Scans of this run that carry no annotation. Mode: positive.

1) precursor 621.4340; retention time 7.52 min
strong (>30%): 583.3242 621.4251
medium (5-30%): 286.1774 449.2290 505.2757 619.5084
weak (<5%): 95.0838 132.0977 146.0597 162.0995 179.1882 207.1370 242.9566 252.1323 272.1917 297.2015 350.2320 357.1487 368.2191 383.6542 419.3039 442.2952 451.2201 487.3989 490.3727 495.2904 497.2849 521.2845 535.5325 561.3531 562.3342 579.4547 582.4813 584.3306 618.4555 619.3737

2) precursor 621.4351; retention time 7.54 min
strong (>30%): 621.4310
medium (5-30%): 177.1384 188.1023 453.3164 495.2890 583.3245 618.4977 619.3709
weak (<5%): 122.0975 182.1273 199.0895 210.0929 230.1551 277.2318 288.1952 295.1840 307.1074 313.1689 330.1204 333.2431 337.0823 341.2024 365.3637 383.3140 407.1646 409.1348 451.3507 474.2625 502.5025 505.2926 577.3258 618.1173 619.0887

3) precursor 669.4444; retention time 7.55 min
strong (>30%): 260.1631 311.2921 667.5458 669.4406
medium (5-30%): 127.0558 164.0781 259.1548 261.1802 270.2191 272.2031 281.2687 283.2572 285.2487 309.2742 312.2989 372.8089 391.2965 436.2449 441.3587 455.3136 481.2844 643.6033 648.6096 666.4684
weak (<5%): 122.0975 161.1277 284.2833 392.2668 545.4926 557.9639

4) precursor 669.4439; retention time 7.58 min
strong (>30%): 311.2940 669.4395
medium (5-30%): 260.1639 283.2615 284.2662 288.1898 312.2908 449.6743 583.6852 667.5414
weak (<5%): 149.1036 153.1388 157.1240 164.1030 272.2037 273.2564 274.2055 283.7182 286.1783 290.2121 292.8349 295.1847 310.2887 322.2472 358.1874 391.3084 403.3989 419.8546 425.3580 439.3134 439.6875 445.3459 505.2795 664.6667

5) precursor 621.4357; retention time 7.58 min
strong (>30%): 621.4293
medium (5-30%): 109.0828 179.1466 236.1314 254.1316 282.3073 286.1652 310.3000 319.2222 349.2446 436.2060 441.2277 449.2148 451.1665 465.2151 466.2192 483.3574 496.2791 501.5326 511.2430 564.5340 573.3674 577.3212 578.3378 581.4600 617.5801 618.4443 619.3827

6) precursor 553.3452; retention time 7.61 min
strong (>30%): 497.2766 550.6249 551.6287
medium (5-30%): 288.1933 298.3461 299.3382 441.2128 498.2790
weak (<5%): 296.3241 442.2255 501.9884 551.4067

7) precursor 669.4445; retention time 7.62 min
strong (>30%): 260.1630 283.2635 311.2928 312.2880 667.5415 669.4449
medium (5-30%): 86.0905 136.1135 139.1118 140.0380 155.0136 166.1010 168.0288 245.1880 274.1838 281.2260 284.2684 286.1792 287.1790 304.1879 331.2913 342.1451 364.1951 391.2840 407.2933 425.3834 451.2155 454.2942 497.2725 540.3984

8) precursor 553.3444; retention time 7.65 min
strong (>30%): 497.2755 550.6277 551.6306
medium (5-30%): 298.3460 299.3465 498.2760
weak (<5%): 211.0831 237.1707 421.0700 499.2909

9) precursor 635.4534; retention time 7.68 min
strong (>30%): 635.4529
medium (5-30%): 385.1687 509.3247 517.4446 584.2860
weak (<5%): 122.0978 123.1000 137.1196 211.0739 275.1774 281.2588 283.2613 310.2776 311.3064 383.1697 399.2813 497.2594 504.6064 530.2827 539.4221 561.4941 597.5023 632.4205 633.3764

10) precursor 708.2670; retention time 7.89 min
strong (>30%): 667.2383 668.2454 669.2259
medium (5-30%): 265.1921 274.9228 279.1169 299.0226 301.0164 317.0160 321.1486 333.0536 335.0493 361.0737 363.1857 383.1006 400.1009 401.0624 417.1211 433.1201 435.1112 439.2133 451.0930 495.2777 496.2547 532.8378 551.3206 560.2241 595.1410 604.2813 605.2688 607.3859 608.3955 651.1909 653.1874 663.4576 671.1976

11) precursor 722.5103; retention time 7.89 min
strong (>30%): 495.2653 551.3234 607.3902 685.4283
medium (5-30%): 383.1361 391.7123 439.2042 440.2010 483.2016 496.2629 497.2661 552.3219 552.4365 608.4010 663.4566 664.4569 686.4345
weak (<5%): 307.1071 363.1979 365.1928 553.3344 567.3981 648.4142 703.4368

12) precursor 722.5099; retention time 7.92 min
strong (>30%): 495.2690 551.3306 607.3841 685.4266
medium (5-30%): 439.1949 440.2024 496.2616 552.3208 608.3990 663.4587 686.4465
weak (<5%): 363.1664 383.1452 497.2429 665.4691 682.1301 693.0776

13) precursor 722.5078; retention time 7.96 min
strong (>30%): 439.1977 495.2644 551.3271 552.3339 607.3932 685.4348
medium (5-30%): 327.0816 383.1303 384.1300 440.2186 496.2686 497.2581 608.3883 663.4561 686.4389 720.4615
weak (<5%): 553.3512 609.3849 664.4584

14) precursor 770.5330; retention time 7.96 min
strong (>30%): 108.0794
medium (5-30%): 109.0790 495.2433 551.3253 607.3882 663.4681 685.4338 686.4332 712.3433 723.6562 725.3901 727.3783 728.3766 729.3785 767.6074

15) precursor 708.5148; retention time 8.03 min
strong (>30%): 383.1457 439.2014 495.2642 496.2696 551.3270 552.3304 607.3923 608.3893 663.4559
medium (5-30%): 147.1175 212.0841 260.1616 269.2562 384.1429 440.1935 440.8772 441.2118 466.2598 497.2750 513.2764 539.3768 553.3452 554.3171 555.9337 567.9610 609.3987 664.4632 665.4553 666.4540 669.4562 705.4597
weak (<5%): 551.0525

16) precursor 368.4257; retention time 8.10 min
strong (>30%): 368.4243
medium (5-30%): 307.2870 324.3217

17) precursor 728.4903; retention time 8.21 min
strong (>30%): 685.4388 686.4344
medium (5-30%): 122.0937 123.0903 141.0133 244.1417 254.0711 260.1693 270.1783 276.7768 286.1728 288.1984 342.1936 389.4720 406.3564 557.3143 571.3620 687.4405 688.4197 726.5793
weak (<5%): 261.1710 383.1578 472.2677 511.2872 551.3171 684.8447

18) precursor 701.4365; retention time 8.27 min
strong (>30%): 701.4342
medium (5-30%): 193.0301 260.1664 265.1618 273.1931 311.2843 327.1746 355.0698 475.3330 483.2032 495.2855 503.4042 512.2523 624.3862 699.5646

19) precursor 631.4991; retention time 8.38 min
strong (>30%): 418.2466 474.3095 530.3716 586.4337
medium (5-30%): 174.1317 223.0652 281.2482 282.1576 285.9390 307.1307 356.6934 362.1812 363.1904 419.2502 475.3144 476.3248 531.3846 532.3772 539.8962 587.4425 589.4127 628.6021
weak (<5%): 135.1044 283.1649 306.1301 307.9579 398.2759 400.3776 417.3770 488.3171 529.8427 588.4756 592.3411 609.4340 629.8857

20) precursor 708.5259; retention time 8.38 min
strong (>30%): 122.0958
medium (5-30%): 123.0961 196.1065 211.0925 226.9374 232.0259 260.1684 292.2028 294.2548 311.2938 312.3020 345.1592 362.1675 364.1961 379.2249 418.2479 440.2092 474.3228 495.2628 501.3473 522.2844 530.3864 532.3693 539.8962 551.3230 552.3378 553.3246 573.3677 586.4412 587.4954 607.3956 608.3962 609.3800 663.4626 664.4558 666.4482

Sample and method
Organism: Pseudomonas aeruginosa
Instrument: microTOF LC
Extract: ethyl acetate/methanol
Strain: PA14
Genotype: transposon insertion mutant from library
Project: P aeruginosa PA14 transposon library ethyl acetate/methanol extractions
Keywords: proteomics
Repository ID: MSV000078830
